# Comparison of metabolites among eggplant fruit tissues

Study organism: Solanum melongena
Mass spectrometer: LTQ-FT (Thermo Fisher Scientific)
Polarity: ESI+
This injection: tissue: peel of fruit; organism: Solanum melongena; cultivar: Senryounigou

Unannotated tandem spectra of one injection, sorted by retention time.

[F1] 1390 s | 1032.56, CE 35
(869.33 100)
(870.42 46)
(415.38 43)
(577.30 23)
(397.35 13)
(723.32 11)
(725.15 9)
(578.29 8)
(416.38 7)
(787.06 7)
(724.42 7)
(705.87 6)
(997.16 5)

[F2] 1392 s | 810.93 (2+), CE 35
(736.68 100)
(679.84 35)
(680.54 30)
(666.15 20)
(788.11 19)
(1164.55 17)
(722.66 16)
(1165.60 14)
(737.69 13)
(1065.58 8)
(1221.56 7)
(1222.65 6)
(793.61 5)
(728.10 5)
(994.49 5)
(1066.58 4)

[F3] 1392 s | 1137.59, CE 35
(1081.74 100)
(1121.68 38)
(1081.10 10)
(1010.69 7)
(1053.82 6)
(811.21 5)
(399.31 5)
(991.14 5)
(793.48 4)

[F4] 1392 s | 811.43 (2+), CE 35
(737.09 100)
(736.38 89)
(680.07 80)
(788.29 29)
(1164.56 26)
(681.05 21)
(1165.57 19)
(722.42 13)
(793.31 13)
(666.57 13)
(738.10 12)
(1065.53 11)
(665.81 11)
(723.16 10)
(1221.61 10)
(1066.56 8)
(994.46 7)
(1222.58 6)
(1166.68 6)
(308.28 5)
(727.65 5)
(794.01 4)

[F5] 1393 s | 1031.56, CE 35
(869.36 100)
(415.37 62)
(723.45 21)
(397.41 18)
(870.47 15)
(577.32 14)
(416.22 10)
(957.87 8)
(995.34 8)
(883.44 7)
(820.48 7)
(950.01 7)
(578.02 7)
(1014.85 6)
(920.77 6)
(491.42 6)
(838.69 6)
(998.39 5)
(956.20 5)
(659.35 5)
(427.36 5)
(499.46 4)
(559.71 4)
(646.69 4)

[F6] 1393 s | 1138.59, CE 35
(1081.61 100)
(1082.63 56)
(1121.71 39)
(1122.67 22)
(1010.57 10)
(829.09 7)

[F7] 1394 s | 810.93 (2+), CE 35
(736.71 100)
(679.84 41)
(680.53 34)
(1164.64 20)
(737.59 18)
(722.64 16)
(788.26 15)
(665.92 12)
(1165.61 11)
(1065.46 10)
(1222.73 8)
(793.74 7)
(1221.60 7)
(666.67 6)
(994.54 5)
(727.72 5)
(1166.62 4)

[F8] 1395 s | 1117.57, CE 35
(415.44 100)
(577.32 24)
(397.35 24)
(809.28 16)
(955.12 9)
(378.74 9)
(413.37 7)
(1094.45 6)
(414.84 6)
(576.71 5)
(361.14 5)
(687.50 5)
(575.29 5)
(416.57 5)
(379.46 4)
(1097.34 4)
(933.55 4)
(337.30 4)
(1098.60 4)

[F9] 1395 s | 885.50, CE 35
(723.35 100)
(724.39 20)
(415.32 19)
(271.28 10)
(397.44 10)
(253.31 9)
(577.39 8)
(579.04 7)

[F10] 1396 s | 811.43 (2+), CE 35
(736.65 100)
(679.81 38)
(680.58 30)
(737.62 20)
(1164.56 19)
(788.14 18)
(722.67 17)
(666.20 16)
(1165.65 12)
(793.20 9)
(1065.52 7)
(1221.66 6)
(728.05 6)
(1166.71 5)
(681.47 5)
(1222.66 5)
(794.14 4)
(1066.54 4)

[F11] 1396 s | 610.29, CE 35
(448.28 100)
(397.24 98)
(398.32 24)
(449.34 23)
(577.29 23)
(195.15 15)
(365.22 14)
(368.25 13)
(436.29 11)
(578.35 9)
(236.17 7)
(592.44 5)
(366.35 5)
(450.25 4)
(591.35 4)

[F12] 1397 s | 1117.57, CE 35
(415.30 100)
(577.34 33)
(397.40 32)
(955.07 12)
(379.06 10)
(361.14 8)
(647.11 7)
(561.27 6)
(723.35 6)

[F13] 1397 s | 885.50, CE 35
(723.33 100)
(724.48 28)
(415.36 19)
(397.39 11)
(579.33 11)
(271.36 11)
(577.39 9)
(578.43 9)
(253.26 6)

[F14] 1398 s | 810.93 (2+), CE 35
(736.66 100)
(680.10 63)
(737.59 19)
(788.15 16)
(1164.59 16)
(722.70 15)
(665.91 15)
(1165.56 12)
(681.16 10)
(793.63 9)
(1221.59 8)
(666.67 8)
(1065.51 8)
(1222.62 7)
(1066.51 6)
(788.96 6)
(994.49 5)
(792.75 5)

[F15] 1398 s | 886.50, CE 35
(723.34 100)
(724.28 33)
(415.34 24)
(271.28 13)
(577.22 12)
(397.38 12)
(579.27 11)
(253.31 9)
(725.35 7)
(578.62 6)
(416.39 6)
(379.27 4)
(580.26 4)
(255.26 4)

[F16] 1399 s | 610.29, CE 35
(397.24 100)
(448.28 95)
(577.32 24)
(449.28 23)
(398.30 23)
(195.09 17)
(365.22 15)
(436.28 13)
(368.26 11)
(236.22 9)
(578.43 7)
(366.34 5)
(591.38 4)

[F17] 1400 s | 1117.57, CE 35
(415.31 100)
(577.38 31)
(397.29 19)
(809.28 9)
(955.16 8)
(723.40 7)
(379.06 6)
(647.13 5)
(807.47 5)
(361.15 5)

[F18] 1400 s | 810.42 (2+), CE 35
(736.63 100)
(679.84 38)
(680.64 32)
(1164.52 18)
(737.59 18)
(788.12 16)
(666.08 15)
(722.64 14)
(1165.53 12)
(793.66 12)
(1065.61 11)
(1221.64 9)
(727.84 9)
(1222.67 7)
(792.86 5)
(1066.54 4)
(1166.70 4)
(1223.71 4)

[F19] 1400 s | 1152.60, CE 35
(1117.25 100)
(415.39 7)
(577.50 5)

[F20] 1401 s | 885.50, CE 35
(723.33 100)
(724.14 24)
(415.35 21)
(271.21 14)
(577.45 12)
(579.33 11)
(253.41 7)
(739.90 7)
(724.75 7)
(849.35 6)
(397.30 6)
(859.12 6)
(255.17 5)
(705.55 5)
(379.42 4)

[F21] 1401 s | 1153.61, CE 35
(1117.32 100)
(1118.43 22)
(577.21 7)
(415.43 4)
(954.99 4)

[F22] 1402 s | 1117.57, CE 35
(415.32 100)
(577.41 28)
(397.36 21)
(955.28 13)
(809.24 12)
(379.04 11)
(1081.43 9)
(647.19 6)
(723.32 6)
(541.13 5)

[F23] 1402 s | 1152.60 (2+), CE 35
(1117.32 100)
(577.31 11)
(415.42 7)

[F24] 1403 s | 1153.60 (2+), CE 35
(1117.34 100)
(1118.36 29)
(577.38 5)
(415.25 4)

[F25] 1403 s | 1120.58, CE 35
(415.31 100)
(416.36 88)
(578.28 30)
(577.28 27)
(397.24 27)
(398.31 18)
(956.04 13)
(417.33 11)
(724.46 9)
(361.18 9)
(809.36 8)
(810.35 8)
(378.99 8)
(380.26 6)
(579.25 6)
(540.79 5)
(808.51 5)
(630.38 5)
(1082.33 5)
(919.94 5)
(399.29 5)
(433.32 5)
(725.36 4)
(938.19 4)
(560.35 4)
(954.51 4)
(812.08 4)

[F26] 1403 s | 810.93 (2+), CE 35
(736.65 100)
(680.57 36)
(679.88 35)
(737.47 28)
(1164.61 24)
(722.64 20)
(666.15 19)
(788.16 19)
(1165.62 12)
(1065.51 11)
(1221.67 11)
(727.63 10)
(793.51 10)
(994.54 8)
(681.69 7)
(1222.59 6)
(794.60 6)
(1066.59 6)
(308.20 5)
(728.38 5)
(1166.66 5)

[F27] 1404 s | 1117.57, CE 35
(415.32 100)
(577.34 33)
(397.34 18)
(809.24 11)
(955.03 8)
(807.49 8)
(378.81 8)
(723.15 5)
(361.09 5)
(1081.14 4)

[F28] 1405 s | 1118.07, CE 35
(415.34 100)
(577.35 32)
(397.43 21)
(416.37 14)
(954.93 10)
(809.51 10)
(378.97 9)
(808.69 8)
(361.17 7)
(723.31 6)
(578.41 6)
(559.45 6)
(1081.26 4)
(937.05 4)
(810.44 4)
(807.35 4)

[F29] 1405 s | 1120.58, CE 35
(415.32 100)
(416.32 79)
(577.26 29)
(578.32 28)
(397.33 24)
(398.41 20)
(956.01 19)
(417.36 18)
(810.27 17)
(579.38 13)
(379.06 9)
(808.40 9)
(809.32 9)
(723.09 9)
(380.26 8)
(954.84 8)
(724.30 7)
(542.54 5)
(902.35 5)
(560.62 5)
(687.42 5)
(630.26 5)
(648.26 4)
(559.29 4)
(956.95 4)
(399.37 4)

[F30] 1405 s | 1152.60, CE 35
(1117.33 100)
(1116.73 13)
(415.38 9)
(577.23 7)
